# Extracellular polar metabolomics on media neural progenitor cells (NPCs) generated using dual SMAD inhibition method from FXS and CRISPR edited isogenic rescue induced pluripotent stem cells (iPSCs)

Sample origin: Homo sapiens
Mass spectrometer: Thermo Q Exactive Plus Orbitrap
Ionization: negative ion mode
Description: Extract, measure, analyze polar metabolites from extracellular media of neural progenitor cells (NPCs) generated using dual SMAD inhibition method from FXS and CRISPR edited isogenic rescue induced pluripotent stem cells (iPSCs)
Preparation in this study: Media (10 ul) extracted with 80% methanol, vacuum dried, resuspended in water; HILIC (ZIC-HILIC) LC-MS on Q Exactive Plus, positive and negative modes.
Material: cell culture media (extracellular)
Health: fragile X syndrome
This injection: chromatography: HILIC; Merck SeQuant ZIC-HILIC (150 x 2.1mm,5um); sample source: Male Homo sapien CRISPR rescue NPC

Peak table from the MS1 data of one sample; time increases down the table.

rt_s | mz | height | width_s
444 | 260.998 | 4.3e5 | 6
445 | 163.839 | 4.5e5 | 20
445 | 166.834 | 3.5e5 | 17
445 | 138.874 | 3.1e5 | 13
445 | 212.928 | 3.1e5 | 17
445 | 168.831 | 1.8e5 | 16
445 | 230.904 | 1.4e5 | 9
445 | 242.104 | 1.2e5 | 15
445 | 199.062 | 1.2e5 | 6
445 | 140.871 | 1.1e5 | 14
445 | 96.055 | 9.5e4 | 6
445 | 218.104 | 9.3e4 | 6
445 | 162.030 | 8.1e4 | 6
445 | 251.106 | 7.8e4 | 13
445 | 238.073 | 5.8e4 | 6
445 | 336.899 | 5.0e5 | 14
445 | 270.798 | 7.8e4 | 20
446 | 165.836 | 3.9e5 | 20
446 | 136.876 | 3.0e5 | 11
446 | 331.919 | 2.6e5 | 12
446 | 311.912 | 2.4e5 | 13
446 | 362.027 | 2.1e5 | 14
446 | 275.935 | 1.9e5 | 12
446 | 335.902 | 1.3e5 | 13
446 | 277.931 | 1.1e5 | 15
446 | 138.019 | 1.0e5 | 33
446 | 110.925 | 8.8e4 | 17
446 | 278.929 | 8.6e4 | 13
446 | 257.939 | 8.5e4 | 14
446 | 254.067 | 5.8e4 | 14
447 | 276.932 | 6.4e5 | 13
447 | 332.916 | 4.4e5 | 12
448 | 91.029 | 5.0e5 | 4
448 | 329.923 | 2.7e5 | 13
448 | 204.089 | 1.5e5 | 6
448 | 120.019 | 1.2e5 | 6
448 | 260.918 | 1.1e5 | 12
448 | 315.905 | 8.4e4 | 13
448 | 271.057 | 6.1e4 | 10
448 | 286.048 | 3.0e5 | 11
449 | 129.892 | 5.7e5 | 14
449 | 287.912 | 5.6e5 | 14
449 | 145.061 | 3.3e5 | 17
449 | 280.104 | 2.9e5 | 10
449 | 267.035 | 2.4e5 | 11
449 | 257.925 | 2.4e5 | 13
449 | 148.863 | 1.9e5 | 16
449 | 259.921 | 1.8e5 | 12
449 | 290.906 | 1.6e5 | 14
449 | 196.975 | 1.6e5 | 14
449 | 295.026 | 1.4e5 | 17
449 | 152.883 | 1.3e5 | 21
449 | 379.136 | 1.1e5 | 9
449 | 197.957 | 1.0e5 | 10
449 | 150.886 | 1.0e5 | 23
449 | 126.902 | 9.9e4 | 7
449 | 396.865 | 8.9e4 | 14
449 | 262.784 | 8.2e4 | 19
449 | 221.096 | 6.5e4 | 4
449 | 370.140 | 6.5e4 | 17
449 | 247.061 | 5.9e4 | 13
450 | 475.110 | 6.1e4 | 13
451 | 144.869 | 5.9e5 | 14
451 | 134.882 | 3.6e5 | 14
451 | 198.954 | 3.5e5 | 13
451 | 207.068 | 2.9e5 | 14
451 | 133.886 | 2.1e5 | 13
451 | 78.958 | 2.0e5 | 10
451 | 196.064 | 1.9e5 | 14
451 | 223.028 | 1.5e5 | 13
451 | 295.050 | 1.4e5 | 15
451 | 441.000 | 1.4e5 | 12
451 | 174.946 | 1.1e5 | 9
451 | 294.888 | 9.3e4 | 9
451 | 371.009 | 8.8e4 | 13
451 | 297.047 | 7.2e4 | 13
451 | 301.099 | 6.9e4 | 10
451 | 367.886 | 6.4e4 | 11
451 | 368.883 | 5.7e4 | 7
451 | 246.057 | 6.0e5 | 15
451 | 310.902 | 5.9e5 | 11
451 | 364.889 | 5.6e5 | 11
451 | 377.086 | 4.8e5 | 11
451 | 346.891 | 3.4e5 | 11
451 | 370.869 | 3.4e5 | 7
451 | 408.899 | 2.1e5 | 11
451 | 346.879 | 1.5e5 | 7
451 | 348.888 | 1.3e5 | 10
451 | 510.876 | 1.2e5 | 10
451 | 389.019 | 1.1e5 | 11
452 | 292.892 | 5.0e5 | 10
452 | 197.022 | 2.7e5 | 14
452 | 270.899 | 1.5e5 | 23
452 | 311.902 | 1.5e5 | 9
452 | 293.891 | 1.2e5 | 8
452 | 156.042 | 1.1e5 | 10
452 | 199.019 | 1.1e5 | 13
452 | 442.867 | 1.0e5 | 9
452 | 249.024 | 1.0e5 | 11
452 | 430.836 | 9.1e4 | 7
452 | 306.076 | 7.4e4 | 7
452 | 388.892 | 7.1e4 | 10
452 | 297.023 | 6.3e4 | 13
454 | 128.932 | 6.8e5 | 21
454 | 146.866 | 5.6e5 | 16
454 | 91.029 | 5.6e5 | 6
454 | 234.921 | 5.0e5 | 13
454 | 82.945 | 4.4e5 | 17
454 | 268.902 | 3.0e5 | 24
454 | 84.942 | 2.7e5 | 20
454 | 217.039 | 2.7e5 | 10
454 | 366.886 | 2.4e5 | 11
454 | 289.909 | 2.4e5 | 14
454 | 287.042 | 2.2e5 | 12
454 | 248.054 | 2.1e5 | 17
454 | 146.045 | 1.5e5 | 23
454 | 318.096 | 1.2e5 | 13
454 | 484.880 | 1.1e5 | 10
454 | 199.062 | 1.1e5 | 7
454 | 312.899 | 9.8e4 | 10
454 | 252.942 | 9.6e4 | 12
454 | 268.801 | 9.5e4 | 19
454 | 132.041 | 8.9e4 | 9
454 | 181.062 | 8.3e4 | 7
454 | 238.073 | 6.2e4 | 4
454 | 266.039 | 6.1e4 | 13
454 | 347.891 | 6.1e4 | 11
454 | 228.064 | 5.9e4 | 4
454 | 339.087 | 1.6e5 | 7
454 | 339.033 | 7.0e4 | 9
455 | 221.049 | 2.0e5 | 14
455 | 201.077 | 1.8e5 | 7
455 | 178.061 | 1.2e5 | 7
455 | 121.032 | 1.0e5 | 11
455 | 279.039 | 9.5e4 | 17
455 | 266.804 | 7.2e4 | 16
455 | 318.010 | 1.6e5 | 7
456 | 319.007 | 5.8e5 | 8
456 | 71.012 | 4.5e5 | 10
456 | 137.023 | 1.3e5 | 36
456 | 191.019 | 1.3e5 | 19
456 | 150.041 | 1.2e5 | 31
456 | 130.035 | 1.1e5 | 19
456 | 135.894 | 1.1e5 | 23
456 | 220.083 | 9.4e4 | 10
456 | 171.077 | 8.3e4 | 13
456 | 473.095 | 7.8e4 | 6
456 | 179.034 | 7.4e4 | 7
456 | 296.027 | 5.6e4 | 7
457 | 371.137 | 2.2e5 | 15
457 | 282.034 | 1.6e5 | 7
458 | 105.018 | 3.2e5 | 30
458 | 136.891 | 2.5e5 | 24
458 | 368.125 | 2.3e5 | 8
458 | 118.021 | 2.1e5 | 16
458 | 116.034 | 2.0e5 | 43
458 | 140.034 | 1.1e5 | 110
458 | 170.045 | 9.5e4 | 16
458 | 171.102 | 9.2e4 | 6
458 | 131.044 | 8.9e4 | 10
458 | 144.066 | 8.9e4 | 116
458 | 345.080 | 8.8e4 | 10
458 | 197.093 | 6.8e4 | 11
459 | 118.050 | 5.5e5 | 4
459 | 219.033 | 3.4e5 | 20
459 | 164.835 | 3.0e5 | 9
459 | 169.833 | 2.3e5 | 27
459 | 167.836 | 1.6e5 | 10
459 | 172.035 | 1.2e5 | 9
459 | 135.019 | 9.1e4 | 9
459 | 170.832 | 8.8e4 | 10
459 | 107.049 | 7.1e4 | 6
459 | 170.081 | 6.1e4 | 6
461 | 215.043 | 3.7e5 | 7
461 | 148.014 | 1.1e5 | 24
461 | 215.056 | 1.0e5 | 9
462 | 251.024 | 1.2e5 | 7
462 | 187.108 | 8.9e4 | 6
462 | 253.827 | 6.0e4 | 5
462 | 257.819 | 5.7e5 | 5
464 | 255.822 | 5.4e5 | 5
464 | 259.816 | 2.1e5 | 5
464 | 217.021 | 1.6e5 | 7
464 | 233.043 | 1.4e5 | 11
464 | 143.070 | 7.0e4 | 9
464 | 275.000 | 3.2e5 | 9
464 | 276.997 | 1.2e5 | 10
464 | 221.842 | 7.8e4 | 5
465 | 147.067 | 6.2e5 | 24
465 | 189.077 | 5.4e5 | 26
465 | 172.062 | 5.2e5 | 16
465 | 173.046 | 5.0e5 | 11
465 | 144.056 | 4.9e5 | 16
465 | 160.051 | 4.8e5 | 11
465 | 187.062 | 4.6e5 | 26
465 | 202.073 | 4.5e5 | 24
465 | 146.071 | 4.3e5 | 23
465 | 119.024 | 4.3e5 | 10
465 | 216.088 | 3.9e5 | 17
465 | 213.089 | 3.4e5 | 20
